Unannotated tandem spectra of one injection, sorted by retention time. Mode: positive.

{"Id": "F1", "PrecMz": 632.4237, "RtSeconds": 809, "mz": [632.4249, 629.4079, 133.0835, 609.7402, 629.0705, 141.1570, 387.2206, 629.7388, 630.3840, 621.4059, 178.1082, 418.2330, 610.0642, 629.5106], "intensity": [100, 17, 16, 15, 15, 14, 14, 12, 11, 11, 10, 10, 10, 10]}

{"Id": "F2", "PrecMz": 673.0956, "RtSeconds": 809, "mz": [673.0935, 669.9326, 670.4374, 671.4595, 141.1595, 184.8814, 133.0813, 387.2200, 178.1055, 373.2078, 489.2905, 648.0790, 501.3611, 563.3625], "intensity": [100, 62, 51, 42, 37, 34, 33, 31, 30, 27, 27, 25, 24, 24]}

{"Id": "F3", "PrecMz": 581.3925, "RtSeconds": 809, "mz": [581.3889, 579.3298, 579.4807, 429.2932, 103.0689, 191.1791, 578.4014, 182.8857, 213.1017, 496.2469, 133.0830, 390.2652, 396.2885, 556.3526], "intensity": [100, 56, 42, 23, 23, 21, 18, 18, 18, 17, 17, 17, 17, 17]}

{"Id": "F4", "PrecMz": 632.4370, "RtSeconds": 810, "mz": [632.4384, 133.0838, 629.7466, 177.1084, 373.2202, 235.1746, 629.4086, 630.0605, 316.1838, 453.2868, 331.2032, 497.3018, 199.0917, 227.7955], "intensity": [100, 24, 18, 16, 16, 15, 13, 12, 10, 9, 9, 9, 9, 9]}

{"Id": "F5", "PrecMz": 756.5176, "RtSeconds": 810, "mz": [756.5181, 387.2324, 250.1818, 142.1649, 431.2543, 679.4453, 323.2254, 141.1611, 243.2229, 641.1777, 519.4272, 642.4377, 722.0004, 703.1260], "intensity": [100, 9, 9, 8, 8, 8, 8, 7, 7, 7, 6, 6, 6, 6]}

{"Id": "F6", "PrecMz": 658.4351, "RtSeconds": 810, "mz": [658.4361, 654.9512, 655.5345, 655.4625, 233.1701, 257.1892, 656.5388, 317.1821, 199.2085, 655.9419, 234.1684, 638.7338, 272.1956, 177.1087], "intensity": [100, 57, 55, 36, 31, 30, 30, 30, 27, 26, 24, 22, 21, 20]}

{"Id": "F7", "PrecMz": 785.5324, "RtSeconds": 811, "mz": [785.5369, 199.1999, 117.0876, 103.0782, 431.2526, 141.1636, 453.3399, 730.8691, 315.2822, 227.1330, 180.1009, 417.2354, 144.0733, 387.2300], "intensity": [100, 16, 12, 10, 10, 10, 9, 9, 8, 8, 8, 7, 7, 7]}

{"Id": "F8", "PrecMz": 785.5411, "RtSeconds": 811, "mz": [785.5381, 199.2025, 177.1094, 175.1280, 166.0875, 401.2488, 141.1635, 257.2441, 243.2263, 346.7839, 326.2171, 330.7456, 732.8051, 259.2191], "intensity": [100, 17, 15, 9, 8, 8, 8, 7, 7, 7, 7, 7, 6, 6]}

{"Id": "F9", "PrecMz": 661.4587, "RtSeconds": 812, "mz": [661.4593, 658.4436, 659.1061, 658.7677, 551.3193, 658.0992, 199.0914, 117.0892, 607.4136, 199.2055, 638.4356, 659.7571, 317.1935, 177.1082], "intensity": [100, 57, 42, 39, 29, 29, 25, 24, 23, 21, 21, 20, 19, 19]}

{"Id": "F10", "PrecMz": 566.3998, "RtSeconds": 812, "mz": [566.4004, 255.0549, 327.2253, 198.0859, 564.4875, 148.0437, 205.1360, 257.2554, 316.0087, 141.1673, 294.9715, 546.3495, 310.3174, 414.9040], "intensity": [100, 8, 8, 8, 8, 7, 7, 7, 7, 7, 7, 7, 7, 7]}

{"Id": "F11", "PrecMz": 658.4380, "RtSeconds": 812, "mz": [658.4404, 655.4643, 133.0852, 655.5413, 656.5426, 229.2171, 655.4477, 654.9541, 117.0909, 655.9509, 147.0993, 199.0971, 656.4908, 655.0923], "intensity": [100, 61, 57, 56, 48, 47, 47, 42, 40, 35, 33, 33, 31, 30]}

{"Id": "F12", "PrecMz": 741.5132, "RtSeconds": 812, "mz": [741.5067, 133.0844, 141.1640, 738.4893, 257.2437, 687.4492, 131.1048, 431.2690, 199.2033, 205.1409, 221.1366, 200.2094, 489.2957, 349.1793], "intensity": [100, 31, 26, 25, 24, 23, 23, 21, 19, 19, 19, 18, 18, 18]}

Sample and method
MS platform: maXis
Study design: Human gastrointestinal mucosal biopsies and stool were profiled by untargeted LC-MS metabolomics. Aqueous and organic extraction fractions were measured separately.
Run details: method: aqueous extract, maXis; run type: blank
Study: Human dataset
Tags: Human, Gastrointestinal tract
